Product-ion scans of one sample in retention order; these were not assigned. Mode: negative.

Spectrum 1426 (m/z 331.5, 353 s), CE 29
vs (above 60% of base peak): m/z 313.3
s (25-60%): m/z 331.3
m (5-25%): m/z 314.2

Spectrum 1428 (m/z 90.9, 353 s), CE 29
vs (above 60% of base peak): m/z 90.8
w (below 5%): m/z 70.8 88.8

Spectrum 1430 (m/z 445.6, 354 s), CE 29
vs (above 60% of base peak): m/z 313.4
s (25-60%): m/z 415.4
m (5-25%): m/z 191.0 314.4 331.3 416.4 427.4 428.4
w (below 5%): m/z 295.3 332.4

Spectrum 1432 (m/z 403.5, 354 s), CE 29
vs (above 60% of base peak): m/z 313.3 387.4
s (25-60%): m/z 388.3
m (5-25%): m/z 148.9 314.3 331.3
w (below 5%): m/z 332.4 385.4

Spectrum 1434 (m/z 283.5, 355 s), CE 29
vs (above 60% of base peak): m/z 265.3 283.3
m (5-25%): m/z 221.1 223.2 239.1 266.4
w (below 5%): m/z 206.9 209.2 211.1 237.9 252.8 255.1 264.2 267.1

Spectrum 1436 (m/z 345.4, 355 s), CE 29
vs (above 60% of base peak): m/z 313.3
s (25-60%): m/z 331.2
m (5-25%): m/z 314.2 332.3

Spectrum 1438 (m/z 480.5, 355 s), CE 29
vs (above 60% of base peak): m/z 409.4 424.3
m (5-25%): m/z 408.6 410.3 423.6 425.3
w (below 5%): m/z 421.5 437.4

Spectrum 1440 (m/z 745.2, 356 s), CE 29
vs (above 60% of base peak): m/z 277.1
s (25-60%): m/z 249.1 507.2
m (5-25%): m/z 485.1 508.3 513.2 743.7
w (below 5%): m/z 279.3 744.8

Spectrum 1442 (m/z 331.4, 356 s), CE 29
vs (above 60% of base peak): m/z 313.2
s (25-60%): m/z 331.3
m (5-25%): m/z 314.3

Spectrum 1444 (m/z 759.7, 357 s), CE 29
vs (above 60% of base peak): m/z 627.7
s (25-60%): m/z 628.7

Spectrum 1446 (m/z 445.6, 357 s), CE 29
vs (above 60% of base peak): m/z 313.2
s (25-60%): m/z 415.4
m (5-25%): m/z 191.0 295.2 314.2 331.3 332.3 416.3 427.4 428.5

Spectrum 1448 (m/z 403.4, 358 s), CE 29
vs (above 60% of base peak): m/z 313.3 387.3
s (25-60%): m/z 388.3
m (5-25%): m/z 148.8 314.2 331.3
w (below 5%): m/z 332.3 385.4

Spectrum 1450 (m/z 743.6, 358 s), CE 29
vs (above 60% of base peak): m/z 507.3
m (5-25%): m/z 279.3 508.3 741.6
w (below 5%): m/z 415.3 743.7

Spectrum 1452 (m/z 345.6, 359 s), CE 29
vs (above 60% of base peak): m/z 313.3
s (25-60%): m/z 331.4
m (5-25%): m/z 314.3 332.4

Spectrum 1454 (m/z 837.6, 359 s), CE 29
vs (above 60% of base peak): m/z 559.4
s (25-60%): m/z 560.4
w (below 5%): m/z 577.3

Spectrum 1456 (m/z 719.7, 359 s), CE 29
vs (above 60% of base peak): m/z 483.3
s (25-60%): m/z 628.7
m (5-25%): m/z 255.3 484.4 627.7 629.6
w (below 5%): m/z 391.3 701.8 702.8

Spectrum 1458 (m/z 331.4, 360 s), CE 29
vs (above 60% of base peak): m/z 313.3
s (25-60%): m/z 331.2
m (5-25%): m/z 314.3

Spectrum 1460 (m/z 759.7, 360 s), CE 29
vs (above 60% of base peak): m/z 627.7
s (25-60%): m/z 628.7

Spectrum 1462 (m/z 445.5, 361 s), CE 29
vs (above 60% of base peak): m/z 313.2
s (25-60%): m/z 415.4
m (5-25%): m/z 191.0 295.3 314.3 331.3 332.4 416.3 427.4 428.5

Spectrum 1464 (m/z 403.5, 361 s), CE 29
vs (above 60% of base peak): m/z 313.3 387.3
s (25-60%): m/z 388.3
m (5-25%): m/z 148.9 314.3 331.3
w (below 5%): m/z 332.4 385.4

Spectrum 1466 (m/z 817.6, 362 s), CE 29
vs (above 60% of base peak): m/z 537.3
s (25-60%): m/z 561.4
m (5-25%): m/z 538.3 562.4

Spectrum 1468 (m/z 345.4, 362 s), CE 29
vs (above 60% of base peak): m/z 313.4
s (25-60%): m/z 331.4
m (5-25%): m/z 314.3 332.4

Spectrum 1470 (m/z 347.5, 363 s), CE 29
vs (above 60% of base peak): m/z 314.2
m (5-25%): m/z 315.3 331.8 332.4 333.3
w (below 5%): m/z 316.4

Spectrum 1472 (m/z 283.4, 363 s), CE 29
vs (above 60% of base peak): m/z 265.2 283.2
s (25-60%): m/z 239.1 266.4
m (5-25%): m/z 169.0 192.8 221.0 237.1 238.3 241.2 250.8 254.2 257.1 264.0

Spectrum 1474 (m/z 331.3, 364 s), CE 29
vs (above 60% of base peak): m/z 313.3
s (25-60%): m/z 331.2
m (5-25%): m/z 314.2

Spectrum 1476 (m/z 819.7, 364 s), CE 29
vs (above 60% of base peak): m/z 537.4 561.3
s (25-60%): m/z 538.4 562.3
m (5-25%): m/z 539.4 563.4 817.6
w (below 5%): m/z 540.3 555.5 564.5

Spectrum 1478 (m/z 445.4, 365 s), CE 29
vs (above 60% of base peak): m/z 313.3
s (25-60%): m/z 415.5
m (5-25%): m/z 191.0 295.2 314.3 331.2 332.3 416.5 427.4 428.4

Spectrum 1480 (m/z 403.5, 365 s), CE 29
vs (above 60% of base peak): m/z 313.2 387.4
s (25-60%): m/z 388.3
m (5-25%): m/z 148.9 314.4 331.2 332.3
w (below 5%): m/z 385.4

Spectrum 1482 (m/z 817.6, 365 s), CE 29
vs (above 60% of base peak): m/z 537.3 561.5
m (5-25%): m/z 538.4 562.5
w (below 5%): m/z 555.5 579.5

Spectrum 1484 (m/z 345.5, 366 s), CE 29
vs (above 60% of base peak): m/z 313.2
s (25-60%): m/z 331.2
m (5-25%): m/z 314.2 332.2

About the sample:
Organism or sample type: Nicotiana tabacum
Method: LC-MS negative ion mode, Thermo LTQ
Strain: White Burley
Material: leaf
Data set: M-CMV infected Nicotiana tabacum
